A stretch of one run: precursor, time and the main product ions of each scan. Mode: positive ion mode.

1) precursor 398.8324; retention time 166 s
# m/z (Th),int
81.0708,3
88.8630,3
90.9772,100
194.9352,4
305.7568,3
305.8055,10
305.8442,14
305.8719,5
330.8438,5
390.3752,3

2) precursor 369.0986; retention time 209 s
# m/z (Th),int
90.9772,8
210.0088,15
226.0034,10
228.0186,6
253.9984,100
272.0084,11
305.8189,3
328.0714,8
346.0833,4

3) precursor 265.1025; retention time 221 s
# m/z (Th),int
118.0323,30
146.0634,100
206.0838,5
247.0866,5

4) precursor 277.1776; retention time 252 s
# m/z (Th),int
83.0499,6
84.9604,5
90.9773,5
133.0290,6
158.0633,24
180.8897,4
197.8915,12
212.9282,4
212.9466,9
215.9020,6
230.9575,8
235.9046,8
253.8805,23
277.1773,100

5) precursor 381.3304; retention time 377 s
# m/z (Th),int
113.0168,2
129.0481,14
131.0274,3
145.0428,15
244.0952,1
305.7748,1
305.8049,2
305.8329,2
347.2879,2
363.3179,6
365.2991,4
381.3298,100

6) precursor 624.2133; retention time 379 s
# m/z (Th),int
278.9824,13
332.0460,23
415.0950,17
497.2401,27
519.1584,43
528.1703,17
546.1805,36
547.2762,100
548.1968,34
563.1835,19
578.2078,65
579.2161,22
583.2571,21
624.2128,65

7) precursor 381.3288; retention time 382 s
# m/z (Th),int
129.0479,10
131.0273,1
145.0428,14
147.0222,1
285.2778,1
347.2866,3
363.3182,6
365.2966,3
381.3295,100

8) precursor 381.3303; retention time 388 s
# m/z (Th),int
113.0169,1
126.9147,1
129.0479,13
131.0272,3
145.0427,15
150.0540,1
162.0684,1
345.2713,1
347.2875,2
363.3185,7
365.2990,4
381.3294,100

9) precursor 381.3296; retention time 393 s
# m/z (Th),int
77.0054,1
95.0165,1
111.0373,1
113.0167,1
129.0480,11
131.0273,3
145.0428,15
147.0221,1
299.1214,1
347.2888,3
363.3189,6
365.2988,3
381.3295,100

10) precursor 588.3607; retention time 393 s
# m/z (Th),int
206.0424,5
243.0632,5
299.1275,9
313.1441,5
435.2507,6
453.2633,14
461.2660,7
479.2780,15
497.2341,14
512.2980,6
515.2490,5
529.2672,17
547.2771,100
570.3361,5

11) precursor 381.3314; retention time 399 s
# m/z (Th),int
129.0480,14
131.0277,1
145.0428,16
147.0212,1
172.0623,1
305.7453,2
305.7734,3
305.8023,1
330.6642,1
340.3563,4
347.2871,2
363.3187,7
365.2992,3
381.3293,100

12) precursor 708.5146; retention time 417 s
# m/z (Th),int
267.3275,4
305.7243,8
305.7531,10
305.7827,8
327.0785,9
383.1405,28
439.2035,55
495.1982,8
495.2657,100
532.9191,5
551.3284,51
607.3887,56
645.0394,4
663.4516,46

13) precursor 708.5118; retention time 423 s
# m/z (Th),int
305.7028,5
305.7327,9
305.7619,6
327.0768,9
383.1408,22
439.2029,44
495.1996,7
495.2661,100
495.3391,5
523.2556,4
524.2554,6
551.3290,56
607.3917,49
663.4558,48

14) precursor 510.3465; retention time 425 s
# m/z (Th),int
85.0653,3
85.1017,5
127.0752,5
149.0233,8
155.1065,10
189.0154,8
305.7386,4
305.7695,4
329.1720,18
385.2922,7
442.3000,7
469.3288,100

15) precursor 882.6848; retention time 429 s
# m/z (Th),int
85.1016,28
127.1480,3
149.0233,100
167.0342,21
293.1742,3
305.7188,4
305.7461,5
305.7762,3
307.1895,4

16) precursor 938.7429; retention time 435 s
# m/z (Th),int
85.1018,12
141.1642,3
149.0233,100
167.0340,24
307.1897,5

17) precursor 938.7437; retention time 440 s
# m/z (Th),int
85.1017,10
141.1636,4
149.0234,100
167.0339,29
307.1892,6
447.3470,4

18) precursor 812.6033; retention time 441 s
# m/z (Th),int
85.1017,10
149.0233,100
167.0338,17
205.0859,3

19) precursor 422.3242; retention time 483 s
# m/z (Th),int
85.1018,60
86.1050,34
87.1083,5
127.1485,4
149.0234,100
150.0268,44
151.0282,39
152.0311,13
168.0371,3
169.0388,4

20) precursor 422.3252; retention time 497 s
# m/z (Th),int
85.1017,68
86.1050,41
87.1084,8
127.1483,4
128.1514,3
149.0234,82
150.0267,100
151.0283,93
152.0311,30
169.0389,3

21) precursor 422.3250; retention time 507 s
# m/z (Th),int
85.1017,29
86.1050,17
87.1083,4
149.0234,83
150.0267,100
151.0283,90
152.0311,31

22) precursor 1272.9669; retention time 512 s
# m/z (Th),int
85.1018,15
127.1483,4
149.0234,100
150.0267,12
275.1639,8
419.3157,6
420.3192,3

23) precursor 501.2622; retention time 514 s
# m/z (Th),int
80.9487,14
82.9455,100
83.0608,35
119.0510,6
149.9343,6
190.8944,6
245.0042,7
249.7557,6
289.7823,7
343.0980,7
412.4819,6
441.2970,63
443.3062,9
483.2633,10

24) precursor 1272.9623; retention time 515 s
# m/z (Th),int
85.1017,13
127.1481,3
149.0233,100
150.0267,11
275.1641,6
419.3161,6

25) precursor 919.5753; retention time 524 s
# m/z (Th),int
80.9485,9
82.9456,26
234.7874,4
305.6654,5
305.6926,6
439.4484,3
441.2988,23
442.3020,5
483.2621,5
501.2729,100
775.6263,3

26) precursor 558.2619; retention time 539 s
# m/z (Th),int
170.0782,4
305.6984,7
305.7274,9
305.7552,9
305.7854,5
499.2575,18
517.2462,46
535.2479,100
553.2555,8
558.2649,16

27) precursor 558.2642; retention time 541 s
# m/z (Th),int
90.9772,5
257.1575,5
329.2195,6
499.2585,27
504.3445,6
517.2622,62
535.2477,100
558.2573,8

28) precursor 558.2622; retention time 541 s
# m/z (Th),int
90.9771,9
131.0629,6
165.1153,5
198.0201,6
209.2154,5
264.9634,8
316.1835,7
471.2635,6
499.2577,31
517.2673,78
535.2479,100
553.2602,13
558.2601,13

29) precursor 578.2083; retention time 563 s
# m/z (Th),int
90.8800,5
223.1087,4
305.7195,10
305.7510,19
305.7810,12
330.8445,6
359.8809,6
532.2034,45
538.8683,6
550.2090,8
564.1913,7
578.2072,100

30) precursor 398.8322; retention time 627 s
# m/z (Th),int
90.9772,100
142.0701,3
262.9235,4
305.7441,3
305.7887,10
305.8265,12
314.2168,3
330.8441,5

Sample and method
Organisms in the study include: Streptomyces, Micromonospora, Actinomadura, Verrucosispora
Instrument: Q Exactive
Preparation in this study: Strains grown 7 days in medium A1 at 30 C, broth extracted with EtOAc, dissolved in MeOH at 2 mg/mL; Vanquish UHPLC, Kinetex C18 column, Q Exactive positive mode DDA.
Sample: medium: medium A1; time: 7 days; method: Q Exactive, C18, positive mode; extract: ethyl acetate; material: bacterial culture crude extract; strain: PTE-065
Study: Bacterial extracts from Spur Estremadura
